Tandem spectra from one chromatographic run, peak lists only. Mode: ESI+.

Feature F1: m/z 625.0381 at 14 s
       M/Z  Rel. Int.
---------------------
  622.0284        999
  623.0350        414
  540.0082        243
  477.9908        104
  558.0193         85
  475.9935         65
  541.0101         58
  455.9888         55
  331.9521         47
  365.1108         47
  393.9700         47
  415.9677         40
  476.9993         38
  229.9205         33
  333.9492         32
  478.9881         32
  266.9278         32
  309.9495         32
  351.9613         32
  315.1387         30
  413.9803         30
  622.1217         28
  394.9603         27
  475.9171         27
  559.0242         27
  168.0397         25
  354.9418         25
  413.9461         25

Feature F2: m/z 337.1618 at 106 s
       M/Z  Rel. Int.
---------------------
  234.1235        999
  162.0553        852
  235.1266        145
  180.0769        132
  163.0587        130
  144.0454         87
  220.9904         87
  150.0561         86
  114.0662         85
  110.0708         79
  132.0821         67
  134.0724         66
  260.1047         66
  261.1217         64
  243.1085         63
  279.1328         63
  176.0726         61
  136.0719         57
  141.0642         57
  116.0504         55
  280.1434         54
   93.0680         52
  148.0801         52
  156.0793         52
  203.0842         50
  129.1015         49
  166.0881         45
  107.0613         45

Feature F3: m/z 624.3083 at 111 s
       M/Z  Rel. Int.
---------------------
  622.0279        999
  540.0049        179
  477.9890         74
  558.0156         54
  475.9945         41
  393.9706         40
  415.9736         31
  455.9864         30
  331.9549         28
  413.9757         26
  351.9594         25
  541.0061         22
  289.9427         20

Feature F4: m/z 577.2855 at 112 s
       M/Z  Rel. Int.
---------------------
  200.1390        999
  248.1599        271
  228.1346        222
  155.1171        209
  183.1131        205
  136.0751        195
  215.1383        182
  243.1341        142
  129.1019        133
   86.0971        119
  141.1024        118
  363.1868        116
  147.1129        114
  223.1076         96
  201.1418         96
  366.1283         85
  120.0798         83
  217.0843         60
  230.1490         59
  270.1062         56
  526.2477         50
   84.0809         48
  201.0873         47
  345.1757         46
  279.0965         45
  138.0919         45
  282.1789         44
  341.2170         44

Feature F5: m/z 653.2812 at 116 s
       M/Z  Rel. Int.
---------------------
  452.2169        999
  311.1381        562
  453.2187        252
  337.1177        247
  312.1433        242
  164.0712        204
  338.1252        175
  313.1522        122
  339.1308        120
  287.1396        118
  327.1303        108
  478.1937        100
  166.0869         83
  635.2692         80
  140.0707         62
  494.1907         60
  136.0737         57
  454.2196         56
  340.1403         50
  458.1720         50
  313.1296         48
  148.0770         47
  310.1295         47
  636.2781         46
   86.0984         45
  171.1124         44
  288.1444         43
  496.2080         42

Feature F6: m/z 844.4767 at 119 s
       M/Z  Rel. Int.
---------------------
  844.4770        999
  585.2877        262
  201.1228        225
  472.2024        220
  120.0802        218
  228.1324        183
  358.1592        174
  487.3162        172
  229.1181        138
  199.1836        134
  242.1508        131
   86.0967        130
  147.1133        122
  247.1087        115
  373.2811        113
  557.2866        113
  200.1382        111
  244.0937        100
  265.1189        100
  842.3688         96
  230.1158         95
  374.1654         94
  288.1178         86
  207.1176         85
  216.0936         85
  277.1224         84
  261.1257         83
  698.3657         83

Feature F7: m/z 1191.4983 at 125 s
       M/Z  Rel. Int.
---------------------
  462.2666        999
  480.2756        681
  498.2869        548
  463.2697        257
  481.2812        218
  499.2883        163
  516.2977        118
 1013.5793         99
 1031.5837         97
  337.2527         91
  464.2655         84
 1014.5829         81
 1032.5897         81
 1111.5444         80
  500.2913         53
 1112.5472         49
 1033.5948         43
  482.2736         41
  517.2990         38
 1015.5812         37
 1093.5321         35
  319.2421         29
  478.2604         27
 1113.5310         27
  338.2567         26
  995.5650         26
  514.2804         25
  996.5776         25

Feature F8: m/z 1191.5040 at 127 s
       M/Z  Rel. Int.
---------------------
  462.2676        999
  480.2758        523
  498.2858        395
  463.2708        262
  481.2817        209
 1032.5878        154
  516.3000        142
 1031.5875        132
  499.2920        128
  337.2526        106
 1013.5782         79
  464.2491         71
  338.2550         59
 1111.5271         59
 1015.5749         56
  517.2990         50
 1014.5865         48
 1093.5469         43
  126.0204         39
  481.2262         38
  591.3112         37
  500.2891         36
  466.2681         34
  489.2319         34
 1112.5648         34
  482.2323         33
  208.0639         32
  480.1852         32

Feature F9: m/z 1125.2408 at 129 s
       M/Z  Rel. Int.
---------------------
  886.4615        999
  669.3206        473
  887.4615        469
  313.1508        441
  295.1387        427
  412.2198        397
  234.1209        383
  375.2109        367
 1033.5166        340
  262.1185        338
  540.2803        316
  943.9821        296
  276.1522        288
 1034.5287        288
  357.1782        286
  426.2287        268
  441.2115        252
  782.4075        250
  147.1129        242
  329.1856        234
  611.3142        232
 1046.4836        222
  512.2484        218
  888.4733        216
  943.4888        210
  258.1080        209
  853.4415        199
  442.2319        195

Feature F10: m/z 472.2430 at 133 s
       M/Z  Rel. Int.
---------------------
  180.1019        999
  181.1043        178
  156.0771        162
  347.1568        140
  303.1678        120
  168.0657         87
  110.0705         84
  119.0842         76
  124.0757         60
  470.3011         57
  145.0986         56
  173.0962         56
  108.0457         56
  133.1015         52
  162.0877         49
  203.1430         47
  472.2384         47
  171.1150         44
  173.1322         43
  245.1309         43
  187.1502         40
  159.1182         39
  182.1099         38
   84.0851         35
  345.1447         35
  348.1645         35
  161.1334         33
  211.1477         32

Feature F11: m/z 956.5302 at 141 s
       M/Z  Rel. Int.
---------------------
  301.1484        999
  204.0996        343
  284.1240        310
  212.1019        280
  302.1539        178
  545.2704        131
  247.1575        129
  582.2747        114
  169.1330        111
  186.0881        109
  372.1906        107
  528.2323        107
  371.1906        105
  672.3716        105
  213.0902        104
  172.1044        102
  187.0731        102
  440.2580        102
  372.2642        100
  452.2840        100
  136.0762         98
  277.1516         98
  191.1077         96
  284.1656         96
  398.2427         96
  488.2682         96
  283.1408         94
  487.1644         94

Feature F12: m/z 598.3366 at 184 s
       M/Z  Rel. Int.
---------------------
  162.0551        999
  208.0600        519
  190.0493        455
  355.2629        370
  356.2645        178
  163.0564        162
  191.0523         87
  273.1842         71
  209.0620         57
  247.1686         57
  464.1811         54
  145.0992         50
  130.0868         48
  189.1637         47
  213.1636         47
  201.1241         44
  146.0607         41
  199.1446         41
  256.1223         41
  338.2380         41
  204.0890         39
  268.1052         39
  595.3292         39
  175.1528         37
  337.2439         37
  147.1107         36
  243.0331         36
  255.2149         36

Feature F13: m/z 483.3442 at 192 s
       M/Z  Rel. Int.
---------------------
  184.0727        999
  483.3434        670
  149.0955        249
  429.2050        226
  410.1937        196
  109.0996        170
  161.1323        138
  438.2657        138
  121.1039        136
  412.1960        136
  119.0847        124
  427.2139        122
  219.1718        120
  431.2425        117
  185.0966        113
  233.1620        113
  173.1354        110
  186.0787        110
  481.3156        110
  171.1143        108
  192.1028        108
  367.6985        108
  369.1854        104
  150.0648        101
  447.2177        101
  387.6621         99
  114.0582         97
  437.2671         97

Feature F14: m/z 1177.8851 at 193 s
       M/Z  Rel. Int.
---------------------
  357.2798        999
  358.2823        285
  375.2893        190
  785.5921        124
  339.2681         61
  786.5950         57
  376.2920         41
  359.2846         30
  357.2414         27

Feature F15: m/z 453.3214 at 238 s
       M/Z  Rel. Int.
---------------------
  453.3175        999
  115.0363        204
  361.2705         67
  147.1194         57
   95.0884         56
  149.1369         49
  177.0933         47
  189.1684         47
  107.0873         44
  137.0546         42
  173.1304         42
  109.0639         40
  159.0960         33
  133.0838         31
  136.1218         31
  109.0958         29
  123.0439         29
  201.1603         29
  356.2722         29
  362.2644         29
   81.0732         28
  185.1311         27
  199.1483         27
  313.1268         26
  162.0965         25
  189.1199         25
  159.1176         24
  134.1080         24

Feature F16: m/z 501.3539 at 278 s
       M/Z  Rel. Int.
---------------------
  501.3524        999
  481.3642        111
  499.3461        105
  135.1178         77
  187.1492         56
  427.5204         56
   86.0643         54
  161.1329         54
  137.0458         49
  244.2206         48
  375.1287         48
  207.1617         46
  261.1432         45
  341.2452         45
   86.0976         43
   95.0770         43
  149.0981         43
  226.1689         43
  415.8540         43
  472.7122         43
  482.3776         43
  124.9978         42
  256.2150         42
  310.3108         42
   93.0662         41
  149.1346         41
  150.0918         41
  465.1915         41

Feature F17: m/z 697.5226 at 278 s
       M/Z  Rel. Int.
---------------------
  697.5224        999
  130.0846        156
  173.1295        139
  293.3055        105
  228.1017        100
  151.8609         92
  228.1227         92
  532.2931         92
  643.4756         92
  109.0279         90
  115.0729         87
  129.0894         87
  144.9694         87
  570.8666         87
  351.2343         85
  466.3347         85
  165.0893         83
  224.0953         83
  227.0772         83
  229.1977         83
  237.0081         83
  237.1431         83
  290.2068         83
  152.0352         80
  249.1624         80
  282.2649         80
  385.3019         80
  452.1331         80

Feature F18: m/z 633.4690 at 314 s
       M/Z  Rel. Int.
---------------------
  337.2344        999
  633.4665        177
  319.2215        148
  338.2376        147
  339.2359         73
  320.2255         70
  383.2640         40
  319.2669         33
  631.3389         33
  175.1512         32
  306.0527         32
  252.9897         31
  227.0561         30
   89.0606         29
  158.0753         29
  271.1790         29
  335.1950         29
  337.7483         29
   86.0957         28
  177.1562         28
  187.1043         28
  203.1854         28
  321.2019         27
  322.7777         27
  124.1243         27
  123.1190         26
  208.1660         26
  249.1371         26

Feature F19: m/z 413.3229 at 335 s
       M/Z  Rel. Int.
---------------------
  413.3251        999
  133.1084        109
  150.0187         90
  184.0850         81
  336.1731         71
  217.1022         70
  151.0742         68
  395.1560         68
  171.9551         66
  119.0892         64
  123.0396         62
  104.0743         60
  193.1561         60
  203.1032         60
  349.2021         51

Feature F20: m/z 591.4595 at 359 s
       M/Z  Rel. Int.
---------------------
  591.4580        999
  321.2405        291
  293.2084        280
  322.2472         83
  294.2135         65
  184.0715         35
  277.2268         35
  138.0592         32
  566.0383         31
  536.3210         31
  215.1864         30
  252.2818         30
  293.1781         30
  364.3160         30
  152.1188         29
  159.0660         29
  264.2750         29
  324.3255         29
  186.0762         27
  236.2345         27
  293.1346         27
  589.4637         27
  106.0625         26
  263.1755         26
  294.0700         26
  139.1125         24
  589.3835         22
  321.1506         19

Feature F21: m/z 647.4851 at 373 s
       M/Z  Rel. Int.
---------------------
  337.2335        999
  338.2387        288
  647.4866        228
  333.2392        180
  147.1157         54
  333.7061         48
  109.1048         42
  264.2615         40
  389.2561         39
  605.3387         39
  645.4271         38
  166.1015         37
  113.0606         36
  171.0152         36
  191.1933         36
  152.1555         35
  158.9648         35
  271.2021         35
  155.0158         34
  282.6944         34
  348.2852         34
  500.2441         34
  149.1395         33
  218.0993         33
  644.4542         31
  173.0086         23

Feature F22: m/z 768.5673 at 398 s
       M/Z  Rel. Int.
---------------------
  184.0737        999
  146.9825        218
  585.4804         87
  185.0750         85
  709.4713         68
   95.0865         60
  563.4975         59
  564.4945         50
  194.0520         42
  187.0662         41
  122.0278         38
  124.9982         37
  629.5435         36
  563.5544         35
  165.0202         34
  599.5052         34
   86.0957         33
  195.0016         33
  494.4043         32
  586.4863         32
  709.3932         32
  760.5920         32
  600.3905         31
  133.0887         30
  752.5015         30
  168.0655         29
  628.5252         29
  766.4949         29

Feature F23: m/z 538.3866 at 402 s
       M/Z  Rel. Int.
---------------------
  400.2828        999
  258.1854        371
  401.2891        277
  228.1360        204
  372.2500        177
  217.1486        150
  286.2145        104
  373.2560        101
  231.1571         97
  252.2681         80
  284.2911         79
  188.1042         64
  402.2943         64
  356.2238         61
  382.2724         60
  357.2248         57
  354.2478         55
  242.1605         54
  371.2422         54
  401.2321         54
  256.2754         53
  385.2562         52
  384.2547         51
  202.1247         49
  215.1292         49
  229.1373         47
  348.2739         46
  123.0815         45

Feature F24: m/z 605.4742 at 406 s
       M/Z  Rel. Int.
---------------------
  605.4731        999
  307.2232        275
  321.2395        139
  308.2259         56
  322.2418         46
  307.1591         17
  309.2308         16
  323.2440         11
  309.1213         11
  321.1726         11
  310.2347         10
  587.4524          9
  107.1480          9
  152.1481          8
  161.0612          8
  177.1688          8
  195.0620          8
   89.0550          8
  198.1502          8
  229.1525          7
   95.0826          7
  104.1027          7
  123.1191          7
  210.1503          7
  229.0048          7
  591.3829          7
  603.4146          7
  164.1516          7

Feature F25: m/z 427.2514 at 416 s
       M/Z  Rel. Int.
---------------------
  247.0106        999
  197.0107        700
  229.0007        671
  232.9954        654
  213.0053        528
  217.0015        447
  427.2522        395
  214.9873        330
  231.0170        304
  179.0016        284
  198.9926        284
  281.0684        263
  263.0566        258
  210.9884        248
  248.9924        184
  247.0665        176
  248.0123        176
  164.9853        159
  265.0725        150
  180.9798        141
  218.0013        132
  194.9936        128
  230.0003        128
  234.9898        124
  196.9751        122
  165.9893        111
  279.0858        107
  198.0122        104

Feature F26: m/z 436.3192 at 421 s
       M/Z  Rel. Int.
---------------------
  364.2261        999
  380.2565        408
  365.2288        285
  336.1938        211
  436.3205        205
  381.2590        126
  188.1055        119
  217.1439        115
  202.1223         98
  337.1966         93
  308.1650         84
  366.2348         72
  351.2163         70
  324.1938         63
  216.1378         58
  379.2436         39
  325.2010         38
  310.1549         34
  280.1321         34
  352.2236         33
  378.2394         31
  189.1069         31
  434.3070         30
  382.2663         29
  203.1262         27
  333.2086         27
  218.1496         26
  309.1663         25

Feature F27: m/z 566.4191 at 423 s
       M/Z  Rel. Int.
---------------------
  286.2151        999
  400.2821        921
  401.2858        410
  287.2180        315
  215.1294        205
  228.1378        127
  229.1461        127
  230.1534        123
  214.1256        116
  564.5976        114
  217.1497        102
  202.1231         97
  287.1750         86
  282.2781         84
  384.2509         84
  355.2791         80
  428.3121         78
  371.2423         75
  137.0598         73
  238.2513         67
  312.3268         65
  356.2571         65
  109.1026         63
  234.1502         63
  300.3384         63
  240.1145         61
  243.1159         61
  247.1201         61

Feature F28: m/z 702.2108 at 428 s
       M/Z  Rel. Int.
---------------------
  355.0683        999
  299.0622        825
  223.0621        575
  359.0296        476
  356.0698        446
  429.0866        419
  285.0088        387
  371.1009        354
  303.0218        283
  225.0406        258
  360.0266        258
  266.9994        233
  341.0161        233
  167.0578        223
  374.0869        216
  357.0664        186
  373.0848        183
  227.0328        174
  430.0935        154
  169.0523        151
  184.0739        149
  445.1107        136
  372.1025        131
  226.0357        129
  281.0474        121
  299.9763        119
  446.1222        119
  207.0299        117

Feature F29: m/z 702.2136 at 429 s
       M/Z  Rel. Int.
---------------------
  223.0632        999
  355.0693        791
  299.0613        654
  359.0280        524
  356.0712        497
  300.0641        437
  285.0126        292
  281.0515        275
  225.0443        273
  167.0572        257
  303.0172        232
  429.0897        219
  339.2853        200
  373.0842        194
  371.0973        186
  361.0223        181
  297.0827        178
  357.0668        175
  341.0219        162
  431.0872        159
  227.0328        154
  430.0861        154
  343.0153        151
  313.2714        146
  301.0551        143
  224.0639        135
  342.0154        132
   95.0885        119

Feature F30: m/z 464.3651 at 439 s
       M/Z  Rel. Int.
---------------------
  464.3640        999
  368.3065         71
  164.0726         50
  186.1044         46
  159.0786         45
  241.1174         45
  258.1679         45
  434.6985         45
  445.2620         44
  330.3423         40
  436.3400         40
  256.1431         38
  368.3469         30
  444.3749         30

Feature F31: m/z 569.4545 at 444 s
       M/Z  Rel. Int.
---------------------
  219.1735        999
  220.1765        200
  282.2800        137
  310.3104        131
  300.2908        128
  203.1412        100
   89.0531         67
  311.3107         64
  204.1439         59
  111.1201         58
  567.3961         56
  457.3349         50
  175.1387         46
  219.1092         46
  180.0758         43
  267.7631         43
  432.2644         42
  284.2811         41
  262.1071         39
  471.3233         39
  283.2718         37
  327.3073         37
  312.2895         35
  567.6276         27
  567.5518         26

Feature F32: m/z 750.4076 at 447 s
       M/Z  Rel. Int.
---------------------
  709.3784        999
  711.3799        781
  710.3880        497
  184.0727        308
  712.3979        152
  710.2269        145
  361.2096        108
  552.3914         87
  467.3244         84
   86.0939         82
  709.2948         82
  411.2497         79
  709.8663         79
  311.2313         71
  713.3793         60
  583.3350         58
  747.5038         58

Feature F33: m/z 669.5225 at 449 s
       M/Z  Rel. Int.
---------------------
  119.0857        999
  669.5234        339
  507.4100        213
  339.2300        171
  653.4733        124
  385.2972        106
  341.2293         96
  318.3106         94
  120.0880         91
  247.0098         90
  264.2739         88
  508.4177         88
  239.0904         72
  282.2789         70
  283.2654         70
  107.0841         68
   91.0562         67
  509.4156         65
  214.0947         63
  129.0580         62
  133.0646         62
  650.6372         62
  209.1210         60
  310.3100         59
  396.3997         59
  112.0532         57
  231.0217         57
  415.2247         57

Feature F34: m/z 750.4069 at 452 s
       M/Z  Rel. Int.
---------------------
  709.3787        999
  711.3805        503
  710.3795        402
   87.0444        145
  712.3821        130
  693.3448        102
  117.0940         91
  221.1450         66
  115.0729         64
  184.0740         64
  185.0535         60
  199.0989         57
  277.1373         57
  281.1731         57
  679.4227         57
  308.2196         55
  431.3749         55
  468.2978         55
  709.1381         55
  746.8260         55
  748.5273         48

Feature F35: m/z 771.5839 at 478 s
       M/Z  Rel. Int.
---------------------
  184.0737        999
  185.0774        142
  146.9824        111
  760.5932         75
  697.4717         64
  577.5209         56
  723.4825         47
  216.9395         41
   86.0911         40
  164.9984         39
  725.4157         39
  543.8324         38
  600.4974         38
  113.9160         36
  151.1478         36
  599.5041         36
  655.8151         35
  714.5421         35
  725.4991         35
  570.3299         34
  734.5622         34
  264.2590         33
  104.1049         32
  220.1454         32
  278.2559         32
  547.3535         32
  754.5251         32
  280.9731         31

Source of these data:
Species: Mus musculus
Instrument: impact
Material: feces
Genotype: ApoE knockout
Project: ApoE-Knockout Mice Hypoxia Antibiotics
Tags: Fecal, Mouse, Hypoxia
